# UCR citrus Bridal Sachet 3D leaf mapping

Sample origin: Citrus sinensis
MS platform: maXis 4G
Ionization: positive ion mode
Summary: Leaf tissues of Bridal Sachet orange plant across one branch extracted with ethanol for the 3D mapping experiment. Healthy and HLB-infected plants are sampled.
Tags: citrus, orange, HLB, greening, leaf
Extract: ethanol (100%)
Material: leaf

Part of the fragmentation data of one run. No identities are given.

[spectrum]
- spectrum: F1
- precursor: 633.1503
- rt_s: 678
| Mass | RA |
| --- | --- |
| 135.120 | 2 |
| 203.046 | 3 |
| 225.041 | 3 |
| 238.897 | 2 |
| 241.072 | 2 |
| 269.002 | 2 |
| 269.152 | 2 |
| 326.008 | 3 |
| 344.920 | 2 |
| 357.068 | 2 |
| 372.096 | 2 |
| 373.105 | 2 |
| 406.816 | 2 |
| 447.126 | 3 |
| 462.928 | 2 |
| 464.835 | 1 |
| 469.752 | 3 |
| 492.985 | 3 |
| 496.730 | 2 |
| 503.796 | 2 |
| 570.475 | 2 |
| 578.131 | 2 |
| 584.181 | 3 |
| 588.755 | 2 |
| 589.100 | 3 |
| 589.883 | 2 |
| 599.262 | 2 |
| 607.089 | 2 |
| 611.442 | 2 |
| 624.467 | 5 |
| 631.434 | 2 |
| 633.151 | 100 |

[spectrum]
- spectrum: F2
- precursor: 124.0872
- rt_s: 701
| Mass | RA |
| --- | --- |
| 123.094 | 3 |
| 123.964 | 31 |
| 124.035 | 9 |
| 124.087 | 100 |

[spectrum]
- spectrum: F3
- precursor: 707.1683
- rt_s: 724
| Mass | RA |
| --- | --- |
| 161.045 | 1 |
| 191.024 | 1 |
| 191.053 | 1 |
| 195.097 | 1 |
| 223.065 | 2 |
| 224.065 | 2 |
| 225.045 | 2 |
| 281.057 | 1 |
| 297.106 | 1 |
| 299.081 | 1 |
| 300.058 | 2 |
| 301.058 | 1 |
| 302.079 | 1 |
| 340.401 | 1 |
| 355.063 | 1 |
| 357.065 | 2 |
| 371.097 | 3 |
| 372.112 | 1 |
| 373.097 | 3 |
| 397.875 | 1 |
| 431.100 | 1 |
| 435.147 | 1 |
| 445.121 | 3 |
| 446.124 | 1 |
| 447.124 | 2 |
| 448.123 | 1 |
| 470.768 | 1 |
| 566.083 | 1 |
| 658.928 | 1 |
| 659.416 | 1 |
| 670.176 | 1 |
| 692.611 | 1 |
| 694.759 | 1 |
| 702.538 | 1 |
| 705.547 | 1 |
| 707.170 | 100 |

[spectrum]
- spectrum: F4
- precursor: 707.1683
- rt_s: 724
| Mass | RA |
| --- | --- |
| 87.045 | 2 |
| 151.024 | 2 |
| 172.026 | 1 |
| 203.127 | 1 |
| 239.019 | 2 |
| 243.074 | 1 |
| 273.959 | 2 |
| 283.005 | 1 |
| 285.006 | 2 |
| 286.006 | 1 |
| 298.084 | 2 |
| 302.062 | 2 |
| 340.990 | 2 |
| 355.065 | 2 |
| 356.072 | 3 |
| 361.022 | 2 |
| 371.102 | 3 |
| 403.858 | 1 |
| 422.706 | 1 |
| 432.088 | 1 |
| 442.294 | 2 |
| 445.123 | 2 |
| 447.100 | 2 |
| 452.718 | 2 |
| 467.240 | 1 |
| 491.767 | 1 |
| 505.070 | 2 |
| 511.245 | 1 |
| 523.007 | 1 |
| 537.133 | 1 |
| 565.270 | 1 |
| 575.899 | 1 |
| 688.510 | 1 |
| 692.074 | 2 |
| 705.208 | 2 |
| 707.168 | 100 |

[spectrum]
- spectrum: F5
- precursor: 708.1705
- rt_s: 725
| Mass | RA |
| --- | --- |
| 164.117 | 5 |
| 175.105 | 4 |
| 175.144 | 5 |
| 200.971 | 7 |
| 203.126 | 4 |
| 211.038 | 4 |
| 224.909 | 7 |
| 243.939 | 4 |
| 268.996 | 6 |
| 269.132 | 3 |
| 294.914 | 4 |
| 357.072 | 5 |
| 372.097 | 5 |
| 374.265 | 5 |
| 377.100 | 4 |
| 385.173 | 4 |
| 429.222 | 4 |
| 432.822 | 4 |
| 449.126 | 4 |
| 467.298 | 4 |
| 473.254 | 3 |
| 537.774 | 7 |
| 552.823 | 3 |
| 583.900 | 5 |
| 587.463 | 3 |
| 611.819 | 4 |
| 664.886 | 4 |
| 666.972 | 4 |
| 692.866 | 4 |
| 699.440 | 4 |
| 702.229 | 5 |
| 703.994 | 5 |
| 705.470 | 10 |
| 706.164 | 5 |
| 706.495 | 5 |
| 708.174 | 100 |

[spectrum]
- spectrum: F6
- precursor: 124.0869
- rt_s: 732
| Mass | RA |
| --- | --- |
| 83.064 | 2 |
| 124.088 | 100 |

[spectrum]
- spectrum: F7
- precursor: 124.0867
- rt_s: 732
| Mass | RA |
| --- | --- |
| 123.089 | 8 |
| 123.964 | 25 |
| 124.036 | 10 |
| 124.058 | 6 |
| 124.088 | 100 |

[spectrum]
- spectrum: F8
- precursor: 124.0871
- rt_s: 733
| Mass | RA |
| --- | --- |
| 115.966 | 4 |
| 124.086 | 100 |

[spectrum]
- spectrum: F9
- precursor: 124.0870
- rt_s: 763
| Mass | RA |
| --- | --- |
| 123.090 | 9 |
| 123.965 | 11 |
| 124.039 | 12 |
| 124.087 | 100 |

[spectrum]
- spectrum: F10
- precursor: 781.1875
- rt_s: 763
| Mass | RA |
| --- | --- |
| 96.923 | 3 |
| 97.084 | 3 |
| 180.035 | 4 |
| 223.062 | 5 |
| 224.070 | 3 |
| 227.030 | 4 |
| 268.989 | 12 |
| 269.998 | 3 |
| 283.035 | 4 |
| 284.024 | 2 |
| 295.893 | 3 |
| 299.065 | 7 |
| 300.064 | 4 |
| 341.018 | 3 |
| 342.995 | 3 |
| 355.069 | 8 |
| 357.067 | 9 |
| 361.027 | 4 |
| 370.111 | 3 |
| 371.103 | 10 |
| 372.098 | 8 |
| 373.094 | 7 |
| 374.092 | 5 |
| 382.996 | 3 |
| 445.030 | 3 |
| 445.064 | 3 |
| 445.123 | 6 |
| 446.124 | 6 |
| 447.122 | 4 |
| 566.651 | 3 |
| 588.374 | 3 |
| 654.954 | 3 |
| 736.023 | 5 |
| 738.060 | 3 |
| 778.893 | 3 |
| 781.186 | 100 |

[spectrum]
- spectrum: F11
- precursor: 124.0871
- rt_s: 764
| Mass | RA |
| --- | --- |
| 123.092 | 10 |
| 123.963 | 20 |
| 124.000 | 1 |
| 124.036 | 6 |
| 124.086 | 100 |

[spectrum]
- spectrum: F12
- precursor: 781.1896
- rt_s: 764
| Mass | RA |
| --- | --- |
| 167.076 | 2 |
| 207.032 | 3 |
| 223.065 | 5 |
| 224.060 | 5 |
| 225.041 | 6 |
| 230.998 | 2 |
| 266.998 | 2 |
| 268.030 | 2 |
| 272.972 | 2 |
| 283.033 | 3 |
| 284.030 | 2 |
| 284.155 | 2 |
| 285.010 | 4 |
| 299.061 | 5 |
| 301.061 | 2 |
| 355.074 | 4 |
| 356.077 | 2 |
| 357.064 | 2 |
| 358.051 | 3 |
| 359.029 | 4 |
| 360.024 | 4 |
| 371.105 | 7 |
| 372.110 | 3 |
| 373.099 | 4 |
| 374.100 | 2 |
| 445.120 | 2 |
| 445.149 | 2 |
| 446.127 | 2 |
| 503.101 | 2 |
| 653.478 | 2 |
| 743.205 | 2 |
| 747.693 | 2 |
| 765.599 | 2 |
| 779.146 | 2 |
| 779.510 | 2 |
| 781.188 | 100 |
